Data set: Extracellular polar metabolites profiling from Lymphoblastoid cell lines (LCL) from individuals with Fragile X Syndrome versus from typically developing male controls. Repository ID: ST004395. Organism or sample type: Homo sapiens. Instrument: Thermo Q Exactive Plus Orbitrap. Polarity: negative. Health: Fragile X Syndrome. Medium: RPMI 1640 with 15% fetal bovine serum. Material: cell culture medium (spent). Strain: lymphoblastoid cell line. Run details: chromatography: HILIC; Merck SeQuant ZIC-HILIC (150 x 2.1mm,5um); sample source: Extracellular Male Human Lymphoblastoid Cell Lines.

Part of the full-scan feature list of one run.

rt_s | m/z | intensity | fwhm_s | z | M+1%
353 | 127.050 | 1.1e5 | 20 | - | -
353 | 94.028 | 1.1e5 | 106 | - | -
353 | 215.093 | 8.5e4 | 13 | - | -
353 | 241.072 | 4.9e4 | 4 | - | -
353 | 295.055 | 8.5e4 | 10 | 1 | 13
354 | 117.019 | 1.4e5 | 4 | - | -
354 | 190.009 | 1.1e5 | 9 | - | -
354 | 150.038 | 1.1e5 | 11 | - | -
354 | 77.968 | 9.4e4 | 89 | - | -
354 | 117.045 | 7.1e4 | 24 | - | -
354 | 212.057 | 7.0e4 | 20 | - | -
354 | 354.107 | 6.9e4 | 9 | 1 | 37
354 | 101.932 | 6.0e4 | 6 | - | -
354 | 108.044 | 5.9e4 | 17 | - | -
354 | 84.027 | 5.3e4 | 7 | - | -
354 | 247.969 | 4.6e4 | 4 | - | -
356 | 239.059 | 2.1e5 | 13 | - | -
356 | 229.007 | 1.7e5 | 9 | 1 | 17
356 | 129.018 | 1.3e5 | 6 | - | -
356 | 128.070 | 1.1e5 | 36 | - | -
356 | 115.014 | 9.3e4 | 11 | - | -
356 | 299.068 | 8.0e4 | 7 | 1 | 11
356 | 155.045 | 4.6e4 | 9 | - | -
356 | 112.014 | 4.0e4 | 7 | - | -
357 | 101.059 | 1.9e5 | 123 | - | -
357 | 225.064 | 1.4e5 | 10 | 1 | 18
357 | 233.021 | 1.4e5 | 7 | - | -
357 | 176.001 | 1.3e5 | 13 | - | -
357 | 245.971 | 7.8e4 | 13 | - | -
357 | 135.044 | 5.5e4 | 11 | - | -
357 | 322.009 | 4.3e4 | 7 | - | -
357 | 319.077 | 4.6e4 | 7 | - | -
357 | 231.023 | 4.0e4 | 11 | - | -
358 | 116.034 | 1.1e5 | 19 | - | -
358 | 94.037 | 4.8e4 | 17 | - | -
358 | 115.002 | 4.2e4 | 9 | - | -
360 | 89.020 | 2.2e5 | 10 | - | -
360 | 209.968 | 1.0e5 | 13 | - | -
360 | 162.892 | 8.8e4 | 81 | - | -
360 | 126.986 | 5.4e4 | 13 | - | -
